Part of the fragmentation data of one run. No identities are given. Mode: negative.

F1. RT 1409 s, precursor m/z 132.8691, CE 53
[68.996, 69]; [71.014, 8]; [76.876, 9]; [91.991, 12]; [112.987, 11]; [132.869, 100]

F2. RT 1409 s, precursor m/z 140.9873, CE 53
[54.967, 57]; [55.999, 56]; [75.011, 59]; [91.991, 100]; [105.066, 65]

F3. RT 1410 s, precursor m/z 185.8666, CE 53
[51.994, 10]; [61.988, 100]; [91.990, 19]; [139.874, 41]; [157.885, 42]

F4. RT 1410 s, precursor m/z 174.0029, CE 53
[61.988, 100]; [75.993, 6]; [91.990, 11]; [163.995, 8]; [172.109, 8]

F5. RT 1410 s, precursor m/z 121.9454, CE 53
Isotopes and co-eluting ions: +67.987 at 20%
[61.988, 100]; [66.035, 13]; [94.031, 41]

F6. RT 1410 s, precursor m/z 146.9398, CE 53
[61.988, 100]

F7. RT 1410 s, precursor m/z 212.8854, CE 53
[61.905, 13]; [61.988, 69]; [91.991, 22]; [98.914, 16]; [120.900, 100]; [184.903, 18]

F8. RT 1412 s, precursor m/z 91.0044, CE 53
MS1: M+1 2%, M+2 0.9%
[50.845, 90]; [62.739, 94]; [67.280, 97]; [79.391, 100]

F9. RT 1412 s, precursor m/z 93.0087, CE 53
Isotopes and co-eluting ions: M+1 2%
[57.097, 61]; [61.464, 66]; [65.394, 88]; [67.683, 71]; [68.565, 73]; [75.355, 100]; [82.188, 85]; [89.230, 88]

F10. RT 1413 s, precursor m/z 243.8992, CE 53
[61.988, 100]; [89.927, 3]; [197.908, 3]; [243.900, 2]

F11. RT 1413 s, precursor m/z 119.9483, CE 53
[52.993, 4]; [61.988, 100]; [65.456, 4]; [68.356, 4]; [80.179, 4]; [86.726, 6]; [91.992, 7]; [93.289, 4]

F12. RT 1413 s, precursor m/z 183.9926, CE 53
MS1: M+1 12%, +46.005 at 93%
[57.976, 7]; [68.996, 100]; [69.999, 51]; [91.991, 14]; [112.987, 11]; [113.990, 18]; [161.176, 8]

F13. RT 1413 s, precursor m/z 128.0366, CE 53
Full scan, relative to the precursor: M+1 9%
[50.735, 24]; [52.104, 22]; [60.721, 25]; [72.802, 31]; [76.977, 33]; [77.464, 32]; [110.026, 30]; [112.221, 27]; [114.196, 28]; [128.037, 100]

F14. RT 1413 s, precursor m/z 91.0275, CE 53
[56.346, 83]; [81.188, 94]; [86.423, 100]

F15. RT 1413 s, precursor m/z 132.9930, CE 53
[68.996, 100]; [77.119, 20]

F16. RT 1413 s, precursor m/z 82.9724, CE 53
[63.116, 99]; [69.880, 100]

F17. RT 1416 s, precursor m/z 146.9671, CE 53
[61.988, 100]

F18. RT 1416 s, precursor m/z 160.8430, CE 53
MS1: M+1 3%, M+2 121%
[54.478, 7]; [54.956, 6]; [55.550, 7]; [63.978, 7]; [69.373, 7]; [74.466, 6]; [79.766, 8]; [82.491, 8]; [136.194, 8]; [137.436, 9]; [160.843, 100]

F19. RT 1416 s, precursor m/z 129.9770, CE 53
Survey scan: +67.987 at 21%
[57.038, 2]; [61.988, 100]; [76.888, 3]; [77.064, 3]; [91.993, 4]

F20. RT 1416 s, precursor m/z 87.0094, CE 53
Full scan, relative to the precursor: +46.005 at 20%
[50.175, 80]; [51.627, 90]; [56.020, 77]; [66.291, 73]; [69.250, 75]; [87.009, 100]

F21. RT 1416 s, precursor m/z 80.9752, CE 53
[55.317, 83]; [56.449, 100]; [56.961, 94]; [61.527, 86]; [70.425, 86]; [76.057, 96]

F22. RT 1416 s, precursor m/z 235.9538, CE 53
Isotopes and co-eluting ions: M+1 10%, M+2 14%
[61.051, 5]; [61.988, 100]; [91.989, 9]; [122.984, 6]; [148.009, 6]; [233.911, 5]

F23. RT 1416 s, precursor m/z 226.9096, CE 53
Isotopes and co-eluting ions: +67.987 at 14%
[61.988, 100]; [76.926, 10]; [89.926, 51]; [90.934, 40]; [135.919, 14]; [195.123, 10]

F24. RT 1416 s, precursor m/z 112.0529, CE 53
[50.630, 18]; [60.024, 27]; [80.996, 24]; [91.583, 23]; [100.472, 24]; [103.482, 25]; [112.053, 100]

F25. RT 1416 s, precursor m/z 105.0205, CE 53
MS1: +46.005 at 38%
[59.014, 100]; [61.511, 8]; [67.993, 9]

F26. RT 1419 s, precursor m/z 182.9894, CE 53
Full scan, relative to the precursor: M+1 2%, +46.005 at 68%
[68.996, 100]; [112.987, 25]

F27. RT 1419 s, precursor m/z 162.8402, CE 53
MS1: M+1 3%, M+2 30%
[61.986, 15]; [61.988, 59]; [71.016, 8]; [87.942, 11]; [91.988, 12]; [91.993, 11]; [162.841, 100]

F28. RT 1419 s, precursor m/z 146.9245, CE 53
[61.988, 100]

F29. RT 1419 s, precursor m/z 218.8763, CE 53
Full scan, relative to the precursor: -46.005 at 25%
[50.913, 5]; [61.988, 100]; [71.062, 5]; [77.979, 6]; [154.949, 16]

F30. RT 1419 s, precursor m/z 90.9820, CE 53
[65.585, 97]; [66.227, 100]; [73.183, 89]; [78.763, 81]; [79.106, 90]; [79.663, 88]

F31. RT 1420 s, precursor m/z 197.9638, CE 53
[61.988, 100]; [68.996, 12]; [91.992, 15]; [112.987, 7]

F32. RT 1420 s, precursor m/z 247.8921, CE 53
[61.988, 100]; [91.991, 24]; [175.876, 12]; [191.825, 10]

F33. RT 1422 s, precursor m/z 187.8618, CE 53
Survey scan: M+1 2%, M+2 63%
[61.988, 100]; [141.869, 60]; [159.880, 41]; [187.862, 5]

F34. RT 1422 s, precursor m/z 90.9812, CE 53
[80.496, 100]; [87.148, 94]

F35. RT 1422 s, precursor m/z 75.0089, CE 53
[53.774, 6]; [65.400, 8]; [72.993, 10]; [75.009, 100]

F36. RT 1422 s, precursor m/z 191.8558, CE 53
[61.988, 100]; [62.037, 8]; [76.935, 8]; [91.993, 9]; [145.864, 26]; [163.874, 21]

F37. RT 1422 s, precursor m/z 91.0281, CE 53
[53.354, 91]; [59.893, 90]; [62.413, 87]; [67.630, 93]; [82.651, 100]

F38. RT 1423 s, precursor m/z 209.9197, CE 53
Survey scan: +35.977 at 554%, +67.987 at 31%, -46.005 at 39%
[60.566, 12]; [61.988, 100]; [77.301, 17]; [89.926, 95]; [95.750, 13]; [109.979, 14]; [141.220, 11]; [149.260, 14]

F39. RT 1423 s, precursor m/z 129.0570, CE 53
[62.134, 9]; [70.757, 10]; [82.638, 9]; [84.812, 9]; [84.944, 100]; [91.993, 21]; [92.490, 11]; [103.823, 11]; [114.899, 13]

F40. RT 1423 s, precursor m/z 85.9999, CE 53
[61.760, 27]; [62.584, 30]; [82.137, 28]; [86.000, 100]

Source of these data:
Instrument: Thermo Q Exactive Orbitrap
Run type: pooled QC
Sample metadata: sample source: Quality Control; treatment group: Quality Control; chromatography: HILIC; Merck SeQuant ZIC-HILIC (150 x 2.1 mm, 5 µm); material: Duodenum
Dataset: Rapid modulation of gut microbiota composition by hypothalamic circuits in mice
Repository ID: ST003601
